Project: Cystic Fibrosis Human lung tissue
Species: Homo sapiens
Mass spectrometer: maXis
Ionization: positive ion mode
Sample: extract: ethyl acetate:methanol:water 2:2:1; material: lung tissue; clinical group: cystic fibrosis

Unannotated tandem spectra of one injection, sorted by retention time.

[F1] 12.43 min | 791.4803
133.1013,"5"  157.1034,"5"  184.0720,"60"  195.0027,"21"
198.9731,"47"  216.9860,"11"  313.2728,"19"  314.2714,"6"
337.2746,"16"  339.2904,"31"  340.2875,"5"  341.3044,"5"
459.2378,"5"  487.2379,"7"  509.2115,"5"  540.4780,"5"
599.4982,"50"  600.5017,"20"  601.5063,"13"  648.5115,"5"
737.5242,"5"  738.5352,"8"  771.5286,"6"  774.5648,"7"
787.6772,"7"  788.5168,"6"  788.6710,"7"  791.4808,"100"

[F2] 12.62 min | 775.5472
95.0848,"10"  125.0012,"5"  146.9815,"31"  184.0726,"87"
185.0759,"6"  195.0022,"7"  265.2518,"9"  285.2401,"12"
339.2893,"100"  340.2914,"39"  433.2291,"8"  459.2436,"5"
489.2269,"8"  571.4783,"11"  572.4896,"9"  593.4563,"29"
594.4528,"9"  595.4500,"7"  601.5194,"17"  602.5222,"6"
603.5105,"10"  771.5194,"15"  772.5121,"11"  772.5987,"6"
773.5146,"5"

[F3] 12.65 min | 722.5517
146.9787,"8"  184.0730,"14"  313.2764,"11"  540.4797,"4"
718.5469,"5"  722.5532,"100"

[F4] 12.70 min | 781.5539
125.0009,"3"  146.9791,"3"  166.0618,"2"  184.0732,"100"
185.0746,"7"  341.3016,"3"  594.4591,"4"  777.5198,"7"
778.5212,"10"  779.4711,"2"  779.5377,"4"  781.5537,"17"

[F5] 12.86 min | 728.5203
146.9815,"12"  184.0734,"100"  185.0755,"15"  313.2657,"8"
521.4485,"6"  522.4692,"5"  537.4856,"9"  538.4841,"10"
667.4342,"6"  700.4772,"6"  701.4935,"7"  713.5085,"7"
726.4983,"44"  728.5218,"72"

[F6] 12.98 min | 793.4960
146.9807,"7"  149.1306,"6"  184.0717,"17"  195.0032,"7"
198.9749,"76"  216.9816,"10"  301.2097,"8"  327.2342,"4"
337.2757,"11"  338.2765,"5"  339.2873,"49"  340.2930,"14"
341.3056,"9"  437.2007,"5"  515.2812,"5"  521.4635,"8"
543.4403,"5"  601.5190,"8"  602.5353,"6"  603.5364,"19"
604.5369,"12"  605.5274,"5"  726.4940,"8"  739.5261,"6"
740.5309,"4"  781.5487,"4"  791.4903,"7"  793.4950,"100"

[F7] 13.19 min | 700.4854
124.9999,"4"  146.9818,"6"  184.0730,"100"  226.9560,"2"
495.4364,"3"  700.4841,"11"

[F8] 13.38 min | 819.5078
146.9826,"14"  184.0719,"34"  195.0016,"6"  198.9741,"53"
216.9778,"11"  269.2250,"6"  341.3066,"10"  463.2097,"5"
515.2734,"13"  537.2640,"6"  569.4475,"13"  627.5408,"27"
628.5275,"14"  629.5454,"11"  645.4605,"9"  806.5665,"7"
807.5657,"7"  816.6984,"7"  819.5084,"100"

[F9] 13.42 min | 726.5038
123.1151,"8"  146.9804,"31"  166.0670,"4"  184.0732,"100"
185.0765,"8"  285.2417,"6"  521.4577,"11"  522.4568,"4"
543.4316,"14"  667.4274,"5"  685.4413,"5"  686.4172,"4"
726.4987,"77"

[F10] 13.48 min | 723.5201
146.9810,"100"  184.0722,"70"  211.1991,"28"  359.2599,"32"
521.4503,"74"  522.4553,"27"  543.4352,"72"

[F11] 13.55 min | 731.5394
125.0010,"4"  146.9841,"5"  184.0732,"100"  185.0737,"10"
727.5060,"6"  728.5104,"5"  729.5187,"6"  731.5444,"29"

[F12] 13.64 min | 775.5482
125.0035,"7"  146.9826,"7"  184.0735,"100"  195.0034,"16"
339.2892,"9"  341.3111,"5"  385.2792,"11"  593.4459,"6"
603.5241,"5"  633.5225,"10"  726.4910,"6"  752.5149,"7"
753.5131,"5"  771.5135,"21"  772.5235,"23"  773.5411,"15"

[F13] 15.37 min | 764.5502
120.9664,"5"  124.9988,"4"  146.9797,"7"  184.0721,"100"
185.0754,"4"  577.5073,"3"  625.5123,"13"  626.5306,"6"
752.5331,"4"  760.4797,"3"  761.5026,"3"  762.5040,"5"
764.5496,"29"

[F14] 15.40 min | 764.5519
124.9967,"7"  146.9802,"4"  184.0732,"100"  185.0773,"6"
339.2898,"6"  439.2199,"4"  577.5002,"4"  578.5169,"4"
623.4926,"4"  625.5164,"12"  626.5242,"8"  726.5070,"4"
752.5004,"6"  752.5418,"7"  753.5085,"4"  756.5535,"7"
762.5095,"4"  764.5514,"23"

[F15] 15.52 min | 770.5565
124.9986,"8"  146.9818,"5"  167.9761,"5"  184.0736,"100"
185.0726,"12"  185.9887,"7"  595.4725,"3"  626.5203,"7"
714.5068,"3"  730.5383,"5"  756.5433,"10"  757.5356,"4"
766.5461,"9"  767.5598,"5"  768.5482,"32"  770.5494,"10"

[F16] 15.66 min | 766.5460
124.9985,"3"  146.9801,"8"  164.0078,"3"  166.0555,"3"
167.9760,"6"  184.0723,"100"  185.0740,"4"  313.2767,"3"
542.4980,"4"  577.5198,"2"  601.4942,"3"  621.4822,"5"
622.4894,"2"  625.5233,"4"  626.5265,"2"  627.5458,"3"
666.4493,"3"  703.5674,"3"  725.5533,"7"  726.4529,"3"
726.5499,"3"  731.5367,"2"  745.4789,"3"  752.5081,"3"
756.5591,"3"  764.5482,"21"

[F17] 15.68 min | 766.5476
123.1160,"3"  124.9997,"4"  146.9818,"8"  164.0132,"3"
167.9791,"5"  184.0726,"100"  185.0749,"8"  185.9886,"3"
203.1737,"4"  313.2725,"3"  339.2902,"3"  542.4916,"6"
601.5195,"2"  621.4857,"3"  622.4855,"2"  623.4936,"2"
625.5190,"7"  626.5239,"4"  627.5169,"2"  725.5551,"10"
726.5605,"7"  727.5499,"3"  730.5307,"3"  731.5331,"3"
752.5175,"3"  753.5292,"2"  764.5568,"11"  766.5560,"16"

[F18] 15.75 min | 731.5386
124.9992,"5"  184.0728,"100"  185.0757,"6"  186.0770,"2"
731.5378,"23"

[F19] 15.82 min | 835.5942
124.9974,"8"  146.9814,"7"  184.0732,"100"  185.0758,"16"
652.5880,"4"  725.5486,"9"  782.5592,"6"  804.5559,"9"
805.5524,"4"  831.5694,"8"  832.5834,"16"  833.5834,"22"

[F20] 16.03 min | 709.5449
125.0002,"2"  184.0737,"100"  185.0758,"8"  706.5379,"36"
707.5394,"29"

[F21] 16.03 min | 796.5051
146.9808,"26"  167.9826,"5"  184.0733,"100"  185.0762,"4"
523.4719,"4"  524.4763,"4"  542.4902,"6"  543.4943,"6"
545.4515,"4"  621.4904,"13"  622.4901,"5"  623.4883,"4"
666.4800,"4"  725.5522,"11"  726.5582,"4"  728.5234,"7"
729.5126,"3"  745.4859,"6"  746.4781,"4"  782.5659,"38"
783.5700,"22"  784.5819,"7"  792.5872,"7"  793.5613,"7"
793.6019,"9"  794.4984,"5"  794.5728,"7"  796.5096,"6"

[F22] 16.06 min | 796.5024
146.9812,"23"  147.9833,"4"  184.0718,"100"  185.0756,"7"
186.0742,"4"  313.2703,"6"  542.4920,"6"  543.4962,"4"
545.4649,"3"  546.4521,"4"  621.4871,"17"  622.4888,"6"
725.5472,"7"  726.5583,"7"  727.5569,"3"  728.5129,"11"
729.5175,"7"  745.4778,"4"  746.4885,"4"  782.5582,"16"
783.5621,"23"  784.5754,"6"  792.5874,"6"  793.5062,"4"
793.5820,"9"  794.5047,"8"  794.5778,"5"  796.5051,"9"

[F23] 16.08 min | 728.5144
124.9998,"3"  146.9804,"25"  157.1040,"2"  184.0720,"100"
185.0758,"2"  361.2686,"3"  362.2730,"3"  364.2561,"2"
413.2062,"2"  523.4684,"6"  542.4873,"5"  545.4508,"4"
584.5042,"2"  666.4807,"2"  669.4398,"2"  725.5515,"15"
726.5533,"6"  728.5140,"49"

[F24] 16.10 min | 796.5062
125.0039,"6"  146.9825,"31"  184.0721,"100"  185.0773,"14"
441.2402,"5"  523.4741,"16"  545.4512,"7"  546.4587,"5"
621.4810,"18"  621.5251,"5"  623.4932,"5"  666.4855,"12"
669.4524,"5"  670.4841,"5"  725.5486,"18"  726.5549,"9"
728.5220,"36"  729.5294,"22"  730.5330,"8"  745.4755,"9"
754.5272,"7"  782.5703,"20"  783.5689,"29"  784.5748,"11"
792.5840,"7"  793.5859,"14"  794.5205,"6"  796.5021,"31"

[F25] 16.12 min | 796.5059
125.0002,"7"  146.9822,"52"  167.9793,"11"  184.0732,"100"
185.0760,"11"  185.9891,"6"  523.4670,"13"  524.4760,"8"
542.4847,"7"  543.5041,"8"  545.4554,"16"  546.4584,"11"
621.4918,"13"  669.4487,"9"  725.5520,"23"  726.5579,"9"
728.5149,"51"  729.5153,"15"  730.5255,"7"  745.4681,"10"
754.5355,"9"  782.5713,"26"  783.5795,"20"  784.5688,"12"
792.5882,"9"  793.5746,"15"  794.4979,"17"  796.5063,"40"

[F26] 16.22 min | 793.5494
124.9400,"4"  125.0000,"5"  146.9819,"29"  167.9796,"3"
184.0731,"100"  185.0779,"5"  239.2388,"4"  339.2865,"3"
441.2351,"4"  523.4699,"7"  524.4769,"5"  542.4886,"8"
543.4998,"4"  545.4533,"12"  549.4886,"4"  571.4641,"3"
669.4517,"7"  725.5544,"5"  728.5189,"18"  729.5313,"8"
732.5486,"4"  733.5655,"7"  754.5373,"20"  755.5376,"6"
782.5723,"11"  783.5770,"6"  790.5710,"9"  791.5633,"7"

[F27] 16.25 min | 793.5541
124.9967,"4"  146.9828,"13"  184.0739,"100"  185.0785,"4"
523.4843,"8"  542.4894,"5"  545.4517,"5"  571.4717,"5"
621.4832,"4"  647.5093,"5"  669.4551,"10"  670.4440,"7"
695.4628,"6"  725.5526,"7"  726.5578,"8"  728.5248,"26"
729.5308,"6"  732.5544,"14"  733.5614,"7"  754.5401,"16"
755.5480,"9"  756.5456,"5"  758.5702,"4"  782.5679,"11"
783.5817,"10"  784.5807,"4"  790.5687,"7"  791.5770,"17"

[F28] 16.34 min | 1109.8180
146.9817,"5"  184.0727,"57"  186.0786,"5"  549.4965,"4"
571.4706,"6"  669.4461,"5"  695.4662,"17"  696.4701,"11"
706.5350,"16"  707.5315,"11"  725.5641,"9"  726.5518,"5"
728.5121,"21"  729.5258,"12"  730.5261,"5"  732.5516,"45"
732.6694,"6"  733.5591,"27"  734.5620,"8"  735.5724,"4"
754.5338,"100"  755.5410,"33"  756.5333,"10"  757.5387,"5"
758.5752,"5"  780.5463,"8"  781.5723,"5"  804.5411,"8"

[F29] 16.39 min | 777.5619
123.1160,"3"  124.9988,"4"  146.9819,"29"  164.9854,"3"
184.0731,"100"  416.2915,"2"  571.4689,"3"  572.4714,"2"
575.4968,"7"  576.5007,"3"  591.5493,"3"  597.4796,"4"
605.5506,"2"  622.4808,"3"  635.5546,"3"  647.5028,"3"
721.4821,"3"  728.5214,"9"  729.5172,"4"  732.5529,"3"
733.5560,"2"  754.5338,"18"  755.5412,"10"  756.5600,"2"
773.5117,"3"  774.6373,"4"  777.5591,"4"

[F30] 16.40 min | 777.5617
124.9996,"7"  146.9814,"34"  164.9923,"3"  184.0738,"100"
185.0769,"5"  361.2735,"3"  387.2940,"8"  390.2726,"4"
439.2253,"5"  546.4554,"3"  549.4847,"3"  550.4792,"3"
571.4708,"4"  575.5015,"9"  597.4762,"10"  598.4852,"4"
621.4781,"5"  695.4688,"3"  721.4742,"4"  728.5250,"11"
732.5440,"5"  754.5364,"21"  755.5457,"8"  756.5388,"5"
758.5703,"5"  774.6540,"4"  775.6346,"7"  777.5657,"5"

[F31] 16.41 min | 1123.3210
146.9780,"8"  184.0726,"42"  185.0741,"8"  186.0836,"6"
572.4642,"7"  695.4549,"11"  696.4692,"9"  706.5341,"7"
725.5500,"9"  726.5386,"6"  728.5179,"19"  729.5308,"6"
732.5525,"22"  733.5606,"9"  734.5533,"11"  745.4651,"9"
754.5341,"100"  755.5294,"41"  756.5379,"16"  758.5714,"17"
780.5496,"19"  781.5555,"10"  782.5792,"7"  805.5446,"6"
1120.3064,"7"  1120.7935,"6"  1120.8346,"14"  1121.8179,"6"

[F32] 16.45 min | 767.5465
98.9855,"3"  125.0005,"3"  146.9815,"14"  184.0735,"100"
185.0748,"12"  549.4939,"7"  571.4664,"9"  577.5133,"6"
579.5375,"7"  597.4860,"4"  621.4826,"5"  622.4870,"3"
627.5311,"8"  628.5334,"5"  695.4566,"8"  696.4539,"3"
706.5297,"4"  721.4678,"7"  722.4625,"5"  728.5192,"8"
732.5524,"14"  733.5523,"6"  745.4651,"4"  754.5341,"27"
755.5396,"16"  756.5414,"4"  758.5790,"6"  759.5915,"5"

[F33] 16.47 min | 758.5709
125.0002,"6"  146.9816,"5"  184.0747,"100"  185.0763,"9"
754.5355,"5"  755.5393,"5"  756.5452,"3"  758.5713,"59"

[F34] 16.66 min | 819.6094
146.9827,"27"  184.0737,"100"  185.0764,"7"  186.0745,"4"
198.9768,"8"  549.4854,"10"  550.5018,"4"  571.4695,"15"
572.4659,"5"  575.5143,"4"  695.4727,"5"  696.4621,"5"
751.5673,"5"  754.5380,"16"  755.5332,"13"  758.5788,"8"
759.5613,"12"  780.5406,"14"  781.5622,"9"  815.5422,"5"
815.6055,"4"  815.6962,"5"  816.6949,"7"  819.6030,"13"

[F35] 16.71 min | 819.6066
125.0008,"5"  146.9809,"17"  184.0733,"100"  185.0773,"6"
186.0743,"5"  198.9739,"6"  216.9879,"4"  441.2289,"5"
549.4820,"12"  550.4946,"5"  571.4623,"12"  597.4874,"3"
695.4451,"8"  751.5765,"3"  754.5316,"20"  755.5425,"8"
758.5690,"16"  759.5774,"10"  760.5853,"4"  780.5508,"6"
781.5491,"5"  795.5286,"4"  815.6911,"6"  816.6938,"4"
819.6046,"19"

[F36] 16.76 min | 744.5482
146.9810,"33"  184.0730,"100"  313.2776,"6"  336.9193,"7"
549.4903,"5"  571.4553,"9"  601.5143,"10"  666.4733,"7"
695.4709,"5"  706.5430,"13"  707.5462,"5"  728.5172,"16"
729.5334,"6"  732.5439,"18"  733.5533,"8"  742.5682,"9"
744.5433,"13"

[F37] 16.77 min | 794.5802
121.0993,"7"  146.9807,"20"  149.1323,"4"  184.0725,"100"
185.0756,"4"  265.2525,"9"  339.2843,"7"  545.4625,"4"
597.4838,"5"  605.5484,"76"  606.5562,"46"  607.5502,"11"
653.5408,"9"  654.5601,"8"  668.5044,"4"  725.5490,"4"
726.5497,"4"  728.5330,"7"  732.5446,"4"  754.5289,"5"
755.4968,"4"  780.5466,"18"  781.5555,"15"  788.5222,"4"
790.5397,"7"  791.5507,"5"  792.5869,"24"  794.5785,"14"

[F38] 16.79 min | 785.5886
125.0006,"3"  146.9823,"4"  184.0748,"100"  185.0774,"5"
186.0773,"2"  781.5541,"6"  782.5681,"11"  783.5724,"9"
785.5886,"12"

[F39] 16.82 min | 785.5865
125.0004,"3"  146.9820,"5"  184.0743,"100"  185.0764,"9"
780.5511,"2"  781.5585,"5"  782.5663,"9"  783.5695,"9"
785.5877,"14"

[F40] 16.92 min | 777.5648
113.1325,"4"  123.1158,"5"  146.9814,"100"  147.9882,"4"
184.0731,"57"  185.0780,"5"  239.2374,"5"  263.2395,"6"
387.2876,"4"  441.2394,"6"  465.2365,"15"  466.2437,"3"
478.3264,"5"  502.3284,"7"  524.3150,"6"  575.4992,"46"
576.5049,"17"  577.4973,"4"  597.4873,"49"  598.4916,"13"
605.5497,"4"  721.4822,"19"  722.4979,"4"  754.5258,"5"
758.5726,"11"  759.5721,"11"  766.5778,"7"  774.6491,"4"

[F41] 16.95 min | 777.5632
109.1029,"4"  123.1129,"4"  125.0004,"4"  135.1148,"4"
146.9823,"100"  149.1307,"5"  153.1253,"3"  163.1505,"4"
184.0738,"43"  239.2345,"12"  245.2242,"5"  263.2342,"5"
415.2197,"4"  465.2388,"8"  575.4997,"35"  576.5060,"14"
597.4841,"50"  598.4873,"19"  605.5385,"5"  605.5591,"4"
721.4761,"17"  722.4868,"5"  758.5617,"8"  759.5823,"5"
766.5637,"7"  767.5621,"5"  774.5443,"4"  775.5286,"4"

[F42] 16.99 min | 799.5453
124.9989,"5"  146.9811,"28"  184.0734,"100"  185.0736,"5"
186.0764,"5"  195.0032,"11"  524.4883,"7"  571.4661,"4"
598.4944,"4"  601.5339,"7"  605.5560,"5"  606.5592,"13"
721.4758,"4"  728.5166,"6"  729.5153,"4"  754.5330,"11"
755.5312,"4"  780.5496,"9"  781.5605,"6"  784.5797,"4"
785.5912,"6"  788.5446,"10"  789.5599,"5"  796.4968,"8"
796.5949,"18"  797.5943,"16"  797.6661,"6"  799.5377,"24"

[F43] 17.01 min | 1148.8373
146.9823,"9"  184.0733,"34"  185.0743,"7"  572.4773,"6"
576.5085,"7"  599.4879,"5"  721.4715,"16"  722.4716,"6"
728.5329,"9"  733.5666,"7"  754.5326,"30"  755.5275,"18"
758.5693,"36"  759.5773,"15"  760.5609,"7"  766.5618,"14"
780.5474,"100"  781.5507,"53"  782.5408,"12"  783.5534,"6"
784.5872,"10"  788.5488,"17"  789.5591,"14"  790.5811,"6"
806.5668,"17"  807.5679,"9"  946.4849,"7"  1146.8004,"9"

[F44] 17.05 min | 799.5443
124.9999,"7"  146.9805,"27"  164.0069,"7"  184.0732,"100"
185.0777,"13"  195.0017,"17"  523.4659,"7"  524.4673,"5"
546.4589,"6"  597.4833,"5"  599.4841,"5"  605.5464,"6"
606.5586,"10"  623.4984,"5"  728.5248,"7"  729.4919,"5"
747.4741,"6"  754.5261,"7"  758.5604,"4"  780.5454,"13"
781.5444,"9"  784.5811,"11"  788.5589,"13"  789.5542,"8"
796.5136,"7"  796.5827,"16"  797.5757,"11"  799.5444,"19"

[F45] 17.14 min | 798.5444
133.1033,"6"  146.9806,"15"  184.0728,"100"  185.0732,"6"
195.0019,"15"  307.2955,"4"  546.4550,"6"  597.4754,"5"
598.4866,"6"  605.5528,"7"  606.5478,"8"  607.5500,"4"
623.5001,"10"  721.4833,"6"  727.5721,"5"  728.5260,"11"
755.4929,"7"  780.5490,"17"  782.5523,"5"  784.5997,"5"
785.5924,"4"  788.5533,"14"  790.5333,"6"  791.5170,"5"
794.5706,"8"  795.6008,"5"  796.5764,"28"  798.5526,"6"
